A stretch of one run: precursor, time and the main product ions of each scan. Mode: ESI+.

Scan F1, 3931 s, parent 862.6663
# TALL [>40%]
389.3045
# MEDIUM [10-40%]
376.3932 / 474.3698
# SHORT [<10%]
91.0538 / 93.0695 / 95.0851 / 105.0695 / 107.0852 / 109.1009 / 119.0852 / 121.1009 / 133.1009 / 135.1167 / 184.0732 / 391.3202

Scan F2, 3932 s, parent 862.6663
# TALL [>40%]
474.3770
# MEDIUM [10-40%]
389.3037 / 844.7297
# SHORT [<10%]
472.4120 / 721.6589

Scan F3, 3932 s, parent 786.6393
# TALL [>40%]
184.0732 / 313.2736 / 395.3516
# MEDIUM [10-40%]
474.3702
# SHORT [<10%]
95.0852 / 97.1008 / 109.1010 / 257.2475 / 294.3151 / 314.2769 / 376.3934 / 392.2922 / 396.3550 / 423.3827

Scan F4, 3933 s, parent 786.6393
# TALL [>40%]
392.3394 / 474.3861
# MEDIUM [10-40%]
395.3761 / 768.7050
# SHORT [<10%]
184.1217 / 313.3295 / 364.3158 / 423.4450 / 645.6703

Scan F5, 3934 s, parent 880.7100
# TALL [>40%]
184.0182
# MEDIUM [10-40%]
739.7359
# SHORT [<10%]
185.0344 / 496.6008 / 862.8993 / 863.7968

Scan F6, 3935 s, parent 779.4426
# TALL [>40%]
762.4141
# MEDIUM [10-40%]
339.9809
# SHORT [<10%]
184.1427 / 392.3438 / 405.4748 / 552.1724 / 566.2524 / 580.2336 / 594.3643 / 622.4090 / 636.3386 / 650.3291 / 654.7382 / 655.6797 / 664.3441 / 723.6282 / 744.7596 / 761.0168

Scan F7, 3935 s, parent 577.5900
# TALL [>40%]
95.0851 / 97.1008 / 109.1009 / 111.1165 / 123.1167 / 137.1324 / 149.1323 / 559.5831
# MEDIUM [10-40%]
99.0801 / 107.0853 / 121.1009 / 125.0958 / 125.1322 / 129.0909 / 135.1165 / 139.1117 / 151.1478 / 163.1481

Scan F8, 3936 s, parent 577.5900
# TALL [>40%]
559.5880
# MEDIUM [10-40%]
541.5645 / 558.7153
# SHORT [<10%]
137.0813 / 493.5688 / 519.5640 / 521.5142 / 535.6636 / 560.5510

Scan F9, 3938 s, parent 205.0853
# TALL [>40%]
109.9940 / 121.1009 / 122.8901 / 135.1165 / 149.1323 / 174.0601

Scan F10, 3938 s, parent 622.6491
# TALL [>40%]
622.6490
# SHORT [<10%]
267.2679 / 296.3310 / 300.3262 / 310.3104 / 352.3937 / 353.3965 / 356.3884 / 366.3730 / 604.6400 / 605.6430 / 606.6561

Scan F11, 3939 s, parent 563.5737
# TALL [>40%]
95.0850 / 97.1007 / 109.1009 / 111.1165 / 123.1165 / 149.1324
# MEDIUM [10-40%]
99.0798 / 121.1007 / 125.0958 / 125.1323 / 135.1166 / 137.1322 / 151.1477 / 165.1640 / 167.1425 / 191.1792 / 505.5337 / 545.5643

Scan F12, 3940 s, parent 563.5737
# TALL [>40%]
545.6267
# MEDIUM [10-40%]
505.5896 / 527.6127 / 531.6870
# SHORT [<10%]
123.1149 / 125.0924 / 137.1555 / 149.1370 / 151.1537 / 165.1894 / 167.1420 / 177.2131 / 191.2064 / 479.5442 / 544.6743 / 546.7665

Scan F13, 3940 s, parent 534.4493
# TALL [>40%]
516.5215
# MEDIUM [10-40%]
268.2492 / 284.3129 / 296.3646 / 476.5729 / 515.8090 / 517.5109
# SHORT [<10%]
282.2600 / 478.4965

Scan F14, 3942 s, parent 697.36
# TALL [>40%]
323.3369 / 356.4132 / 641.5523 / 678.7546 / 679.6665 / 680.4778
# MEDIUM [10-40%]
305.2947 / 340.1447 / 639.6517 / 640.5498
# SHORT [<10%]
352.4268 / 355.3471 / 413.3341 / 427.3304 / 429.3442 / 552.6730 / 585.5830 / 637.6466

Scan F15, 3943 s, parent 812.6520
# TALL [>40%]
339.2887
# MEDIUM [10-40%]
184.0732 / 423.3825 / 474.3701
# SHORT [<10%]
95.0852 / 109.1009 / 207.9980 / 265.2521 / 313.2733 / 367.3201 / 376.3932 / 395.3514 / 421.3670 / 812.6637

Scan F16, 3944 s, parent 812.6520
# TALL [>40%]
474.3773
# MEDIUM [10-40%]
339.2878 / 390.2685 / 794.7103
# SHORT [<10%]
392.2914 / 418.3182 / 423.4194 / 446.3530 / 500.4020 / 627.5281 / 671.6803

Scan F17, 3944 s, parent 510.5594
# TALL [>40%]
300.3653 / 314.3261 / 356.4319

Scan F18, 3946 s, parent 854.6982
# TALL [>40%]
184.0456 / 713.7140
# SHORT [<10%]
669.7417 / 836.8795

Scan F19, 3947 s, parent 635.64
# TALL [>40%]
617.6532 / 618.6430
# MEDIUM [10-40%]
579.5379 / 599.6511
# SHORT [<10%]
281.3328 / 324.3693 / 337.3982 / 351.4274 / 352.3806 / 368.3463 / 561.6183 / 562.6622 / 575.4926 / 577.5820 / 578.6496 / 600.6177 / 601.6885 / 607.6683

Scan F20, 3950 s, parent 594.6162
# TALL [>40%]
576.6068 / 594.6160
# MEDIUM [10-40%]
270.2787 / 284.2943 / 298.3100 / 326.3412
# SHORT [<10%]
98.0959 / 239.2368 / 252.2684 / 266.2833 / 267.2680 / 280.3001 / 294.3148 / 295.2997 / 308.3304 / 312.3255 / 340.3570 / 354.3727

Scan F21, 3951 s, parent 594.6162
# TALL [>40%]
576.6641 / 577.6113
# MEDIUM [10-40%]
270.2918 / 298.3347 / 326.3777
# SHORT [<10%]
267.3353 / 295.3507 / 312.3413 / 340.4043 / 354.4239 / 559.6510

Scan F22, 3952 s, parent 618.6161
# TALL [>40%]
264.2891 / 600.6639
# MEDIUM [10-40%]
250.2821 / 588.6901
# SHORT [<10%]
282.2735

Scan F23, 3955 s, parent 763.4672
# TALL [>40%]
184.0485 / 407.3991 / 622.6473
# MEDIUM [10-40%]
321.9869 / 389.3531 / 578.5463 / 621.6733 / 744.7773 / 745.8586 / 746.5724
# SHORT [<10%]
185.0585 / 449.4210 / 450.3918 / 702.6904 / 703.6860 / 717.7683 / 727.7375 / 728.8430

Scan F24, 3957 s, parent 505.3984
# TALL [>40%]
487.5163
# MEDIUM [10-40%]
123.1229 / 137.1830 / 151.1949 / 193.2003 / 379.4446 / 421.4831 / 488.4004
# SHORT [<10%]
109.1429 / 111.1244 / 125.1206 / 165.1512 / 179.2201 / 309.3348 / 323.3629 / 351.4082 / 365.3543 / 393.4344

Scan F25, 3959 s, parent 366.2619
# TALL [>40%]
109.0999 / 150.8736 / 197.0584 / 348.3620
# MEDIUM [10-40%]
95.0106 / 214.0916 / 237.7467 / 276.7151

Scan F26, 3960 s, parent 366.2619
# TALL [>40%]
311.1049 / 348.3376 / 349.3053
# MEDIUM [10-40%]
135.1617 / 212.2419 / 240.0876 / 268.3181 / 273.3203 / 296.2968 / 307.2168 / 308.2572 / 309.2321 / 321.3560 / 322.3664 / 323.3427 / 324.1789 / 338.3852 / 339.4113

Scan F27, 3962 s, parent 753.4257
# TALL [>40%]
379.4095 / 736.3096
# MEDIUM [10-40%]
340.0786 / 361.4050
# SHORT [<10%]
697.7497 / 735.1472

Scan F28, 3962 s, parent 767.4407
# TALL [>40%]
393.3671 / 750.2253
# MEDIUM [10-40%]
339.9662 / 375.3623 / 711.6470
# SHORT [<10%]
365.3432 / 626.6551 / 749.1793

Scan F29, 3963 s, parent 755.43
# TALL [>40%]
379.4154 / 381.3835 / 737.7357 / 738.4136
# MEDIUM [10-40%]
340.0614 / 342.0051 / 361.3715 / 363.3543 / 380.3753 / 608.6685 / 624.6891 / 629.6487 / 695.5082 / 697.6285 / 698.5775 / 699.6309 / 710.3988 / 736.7821

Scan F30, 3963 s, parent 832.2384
# TALL [>40%]
184.0732 / 221.0842 / 281.0508 / 355.0696
# MEDIUM [10-40%]
149.0448 / 225.0428 / 239.0947 / 266.9988 / 285.0092 / 299.0614 / 341.0174 / 359.0279 / 400.9840 / 415.0361
# SHORT [<10%]
147.0655 / 185.0768 / 344.9759 / 429.0877

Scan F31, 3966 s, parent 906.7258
# TALL [>40%]
184.0415
# MEDIUM [10-40%]
765.7389 / 888.8408
# SHORT [<10%]
577.6299 / 592.5835 / 633.6635 / 723.8501 / 843.7638 / 846.7528 / 847.7455 / 871.2205 / 871.8555 / 889.7819

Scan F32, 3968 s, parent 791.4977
# TALL [>40%]
418.4507 / 435.5329 / 436.4323
# MEDIUM [10-40%]
321.9807 / 417.3928 / 607.6481 / 775.2372
# SHORT [<10%]
184.0338 / 323.0032 / 434.8073 / 493.3625 / 605.5889 / 606.5657 / 651.6885 / 773.8735

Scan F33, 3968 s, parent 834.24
# TALL [>40%]
149.0446 / 221.0840 / 281.0506 / 355.0694 / 356.0701 / 357.0669
# MEDIUM [10-40%]
184.0732 / 222.0844 / 225.0428 / 239.0945 / 282.0509 / 283.0478 / 285.0089 / 299.0610 / 341.0166 / 343.0156 / 415.0361 / 417.0340

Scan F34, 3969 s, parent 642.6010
# TALL [>40%]
341.3149 / 607.6768 / 624.7766
# MEDIUM [10-40%]
371.3295 / 428.4947 / 511.5727 / 586.3369 / 625.6545
# SHORT [<10%]
370.4498 / 372.4594 / 427.4389 / 510.5990 / 584.5832 / 587.3981 / 606.6581 / 608.6741

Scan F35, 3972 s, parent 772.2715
# TALL [>40%]
149.0446 / 221.0841 / 225.0427
# MEDIUM [10-40%]
147.0654 / 184.0731 / 207.0321 / 239.0945 / 281.0507 / 295.1025 / 299.0613 / 355.0697 / 369.1208
# SHORT [<10%]
167.0554

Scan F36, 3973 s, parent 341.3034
# TALL [>40%]
267.2274 / 285.3490
# MEDIUM [10-40%]
81.0920 / 95.1149 / 97.1034 / 109.0817 / 111.1374 / 123.1509 / 137.1450 / 249.2431
# SHORT [<10%]
125.1225 / 151.1591 / 165.1878 / 265.2412 / 323.2809

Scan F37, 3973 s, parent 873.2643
# TALL [>40%]
184.0730
# MEDIUM [10-40%]
185.0766
# SHORT [<10%]
186.0768 / 274.9691

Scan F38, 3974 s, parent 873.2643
# TALL [>40%]
688.6353 / 854.8448 / 855.7772
# MEDIUM [10-40%]
184.1065 / 599.5383 / 687.6550 / 813.7802 / 814.7702 / 837.8945
# SHORT [<10%]
590.3362 / 785.8037 / 799.8870 / 812.9359 / 817.7717 / 827.9163 / 829.0176 / 829.7804 / 836.9523

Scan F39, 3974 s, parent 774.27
# TALL [>40%]
149.0445 / 184.0730 / 221.0840 / 225.0425
# MEDIUM [10-40%]
147.0654 / 207.0320 / 222.0845 / 223.0806 / 226.0427 / 227.0386 / 239.0944 / 281.0505 / 282.0506 / 283.0476 / 295.1024 / 299.0612
# SHORT [<10%]
241.0908 / 301.0586

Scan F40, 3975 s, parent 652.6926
# TALL [>40%]
634.7126 / 635.6942
# MEDIUM [10-40%]
589.6010
# SHORT [<10%]
606.7141 / 616.7108

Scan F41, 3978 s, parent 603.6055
# TALL [>40%]
95.0851 / 97.1008 / 109.1009 / 111.1165 / 123.1166 / 137.1323
# MEDIUM [10-40%]
107.0852 / 113.0594 / 121.1008 / 125.1321 / 135.1167 / 149.1323 / 155.1065 / 163.1477 / 165.1637 / 179.1793 / 183.1377 / 585.5970

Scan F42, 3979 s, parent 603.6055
# TALL [>40%]
585.6777
# MEDIUM [10-40%]
477.5055 / 519.5349 / 567.6483
# SHORT [<10%]
351.3958 / 365.3266 / 379.3949 / 393.4377 / 407.4987 / 421.4562 / 435.4607 / 449.4696 / 463.4510 / 491.5096 / 533.5344 / 545.6638 / 547.5255 / 584.8649

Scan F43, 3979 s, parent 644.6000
# TALL [>40%]
262.2524
# MEDIUM [10-40%]
280.2628
# SHORT [<10%]
95.0849 / 97.1006 / 109.1007 / 123.1165 / 150.0219 / 250.2525 / 256.2996 / 264.2678 / 276.2680 / 311.2934 / 382.4041 / 588.4498 / 626.6204

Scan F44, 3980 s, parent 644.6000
# TALL [>40%]
626.6835
# MEDIUM [10-40%]
256.3233 / 262.2607 / 588.4695 / 627.6523
# SHORT [<10%]
280.3090 / 311.3846 / 392.3925 / 586.6760 / 614.6609

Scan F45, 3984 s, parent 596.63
# TALL [>40%]
296.3525 / 578.7300 / 579.6414
# MEDIUM [10-40%]
201.1608 / 267.2993 / 268.2986 / 295.3425 / 324.3893 / 521.7366 / 561.6523
# SHORT [<10%]
173.1902 / 323.3610 / 325.3591 / 522.6164 / 536.7517 / 538.5618 / 543.6638 / 577.8925

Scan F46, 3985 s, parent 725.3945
# TALL [>40%]
351.3403 / 707.7241 / 708.4412
# MEDIUM [10-40%]
333.3304 / 340.0256 / 364.2621 / 365.2811 / 669.5900 / 706.8372
# SHORT [<10%]
361.4169 / 362.3176 / 594.7148 / 627.6530 / 651.6003 / 667.7528 / 668.9664 / 697.6891

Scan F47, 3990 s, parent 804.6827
# TALL [>40%]
184.0481 / 663.6997
# SHORT [<10%]
619.6234 / 786.8382 / 787.8499

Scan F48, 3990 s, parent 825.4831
# TALL [>40%]
184.0731 / 713.4316
# MEDIUM [10-40%]
769.4935
# SHORT [<10%]
124.9995 / 185.0767 / 587.2910 / 643.3538 / 657.3693

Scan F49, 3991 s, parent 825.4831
# TALL [>40%]
451.5180 / 769.5999 / 808.4538
# SHORT [<10%]
184.0634 / 699.5523 / 713.5908 / 766.8236 / 767.8354 / 807.1957

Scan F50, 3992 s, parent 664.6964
# TALL [>40%]
608.4569 / 646.7366
# MEDIUM [10-40%]
309.3263 / 552.3711 / 607.4239 / 647.7100
# SHORT [<10%]
337.3542 / 629.6739

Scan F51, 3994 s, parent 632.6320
# TALL [>40%]
264.2973 / 614.6588
# MEDIUM [10-40%]
602.6790
# SHORT [<10%]
282.3044 / 368.4301

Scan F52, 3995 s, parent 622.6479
# TALL [>40%]
323.3430 / 604.6702
# MEDIUM [10-40%]
267.2696 / 310.3339 / 338.3753 / 356.3776 / 587.6078 / 593.6981 / 605.6321
# SHORT [<10%]
300.3524 / 324.3143 / 592.6796 / 594.6688 / 603.6611

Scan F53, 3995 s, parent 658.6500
# TALL [>40%]
264.2682
# MEDIUM [10-40%]
252.2685 / 282.2789
# SHORT [<10%]
292.2997 / 640.6391 / 658.6505

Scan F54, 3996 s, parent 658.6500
# TALL [>40%]
264.3027 / 640.6970
# MEDIUM [10-40%]
628.7191
# SHORT [<10%]
282.2845 / 292.3239

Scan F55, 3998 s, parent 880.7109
# TALL [>40%]
184.0336
# MEDIUM [10-40%]
739.7524
# SHORT [<10%]
511.5824 / 551.4807 / 589.5584 / 597.5637 / 598.5561 / 607.5441 / 820.8176 / 821.7972 / 845.5989 / 861.9292 / 862.8798 / 863.7806

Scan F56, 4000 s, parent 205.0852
# TALL [>40%]
109.1018 / 135.0803 / 177.0916 / 177.1265 / 194.9787 / 205.0870
# MEDIUM [10-40%]
202.8512

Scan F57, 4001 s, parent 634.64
# TALL [>40%]
264.2682 / 265.2715
# MEDIUM [10-40%]
253.2717 / 266.2747 / 282.2789 / 283.2821
# SHORT [<10%]
252.2683 / 254.2752 / 268.2994 / 284.2851 / 369.3918 / 616.6328

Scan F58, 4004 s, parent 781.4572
# TALL [>40%]
407.4053
# MEDIUM [10-40%]
340.0021 / 389.4348 / 764.3469
# SHORT [<10%]
725.6358 / 763.0760

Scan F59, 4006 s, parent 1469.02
# TALL [>40%]
1451.4817
# MEDIUM [10-40%]
602.5847 / 866.5769 / 892.9104 / 893.7150 / 1078.1111 / 1399.1565 / 1423.8641 / 1433.3778 / 1435.3953
# SHORT [<10%]
637.6437 / 638.5836 / 830.8412 / 868.5657 / 894.6400 / 905.9253 / 1034.9386 / 1371.4490

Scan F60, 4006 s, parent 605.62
# TALL [>40%]
95.0851 / 97.1007 / 109.1008 / 123.1165 / 149.1322
# MEDIUM [10-40%]
107.0852 / 111.1165 / 121.1009 / 125.0958 / 125.1321 / 135.1167 / 137.1323 / 191.1790 / 587.6100
# SHORT [<10%]
163.1478 / 165.1639 / 177.1636 / 265.2525

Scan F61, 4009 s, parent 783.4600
# TALL [>40%]
407.4236 / 408.5015 / 766.4258
# MEDIUM [10-40%]
339.9938 / 342.0804 / 389.4009 / 390.3989 / 765.5297
# SHORT [<10%]
221.1102 / 341.1390 / 393.8407 / 406.1018

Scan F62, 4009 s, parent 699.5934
# TALL [>40%]
357.2783 / 429.2752 / 681.5258
# MEDIUM [10-40%]
375.2590
# SHORT [<10%]
269.2621 / 447.4001

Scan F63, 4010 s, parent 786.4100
# TALL [>40%]
184.0730
# MEDIUM [10-40%]
313.2732 / 395.3508 / 786.4132

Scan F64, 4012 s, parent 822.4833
# TALL [>40%]
184.0419 / 467.4795 / 495.4811 / 521.4616 / 549.5412 / 577.5450 / 605.7233 / 804.8430
# MEDIUM [10-40%]
523.6172 / 633.7659 / 681.7417 / 779.8659 / 787.8261 / 803.9734 / 805.8559
# SHORT [<10%]
522.8774 / 551.6733 / 637.7145

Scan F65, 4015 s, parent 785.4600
# TALL [>40%]
408.4778 / 409.4589 / 767.1209 / 767.9290 / 768.6485
# MEDIUM [10-40%]
184.1773 / 342.0317 / 392.4688 / 407.4186 / 410.4045 / 411.4800 / 727.9382 / 749.8643
# SHORT [<10%]
343.1100 / 393.4335 / 421.4788 / 753.9492 / 769.8575

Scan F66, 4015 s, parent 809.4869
# TALL [>40%]
184.0731
# MEDIUM [10-40%]
185.0762 / 363.1714
# SHORT [<10%]
109.1010 / 121.1007 / 124.9990 / 186.0770 / 190.0150 / 251.8577 / 307.1122 / 375.1711 / 389.1879 / 403.1951 / 524.5750 / 753.5918 / 807.7983

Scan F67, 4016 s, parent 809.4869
# TALL [>40%]
184.1083 / 668.7541 / 753.6173 / 791.7678
# MEDIUM [10-40%]
362.9908 / 419.1918 / 448.1898 / 475.3625 / 524.5390 / 529.4078 / 633.6275 / 667.6456 / 697.7113 / 751.9522 / 752.7787 / 774.6634 / 790.7517 / 792.6899

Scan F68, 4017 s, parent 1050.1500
# TALL [>40%]
524.5762 / 525.5795 / 526.5825
# SHORT [<10%]
268.2996 / 296.3309 / 527.5860

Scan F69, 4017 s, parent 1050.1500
# TALL [>40%]
524.9143 / 525.6437 / 526.4380

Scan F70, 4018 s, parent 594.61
# TALL [>40%]
239.2368 / 267.2678 / 295.2992 / 576.6068
# MEDIUM [10-40%]
323.3305 / 326.3777
# SHORT [<10%]
97.1007 / 111.1166 / 242.2837 / 270.3153 / 298.3464 / 300.3262 / 310.3100 / 328.3568 / 338.3427 / 562.5903

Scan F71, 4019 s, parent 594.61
# TALL [>40%]
576.6978
# MEDIUM [10-40%]
239.2733 / 267.3307 / 295.3405 / 323.3720 / 562.7759 / 577.6733
# SHORT [<10%]
298.3625 / 356.4218 / 559.6985

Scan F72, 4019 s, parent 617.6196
# TALL [>40%]
95.0850 / 97.1007 / 109.1008 / 113.0593 / 123.1166 / 137.1322 / 151.1478
# MEDIUM [10-40%]
111.1165 / 123.0803 / 127.0750 / 137.0959 / 151.1114 / 155.1064 / 165.1635 / 179.1427 / 266.2838 / 368.3878 / 599.6129

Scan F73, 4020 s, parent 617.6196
# TALL [>40%]
599.6269
# MEDIUM [10-40%]
309.2702 / 323.2898 / 351.3357 / 365.3365 / 379.3066 / 393.3840 / 407.3461 / 449.4223
# SHORT [<10%]
267.2159 / 281.2623 / 295.2274 / 337.3987 / 421.3878 / 463.5388 / 533.5018 / 561.5969 / 581.6943

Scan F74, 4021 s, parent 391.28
# TALL [>40%]
149.0149 / 279.1502
# MEDIUM [10-40%]
71.0985 / 113.1299 / 167.0178 / 261.0565
# SHORT [<10%]
373.4407

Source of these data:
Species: Homo sapiens
Mass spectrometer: LTQ Orbitrap Velos
Study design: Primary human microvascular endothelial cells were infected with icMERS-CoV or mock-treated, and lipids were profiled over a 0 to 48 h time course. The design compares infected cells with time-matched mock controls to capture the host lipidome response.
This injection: method: lipidomics, positive mode, HSS T3 column, LTQ Orbitrap Velos; time: 36 h; treatment: mock infection; material: primary human microvascular endothelial cells; extract: MPLEx chloroform phase (lipids)
Study: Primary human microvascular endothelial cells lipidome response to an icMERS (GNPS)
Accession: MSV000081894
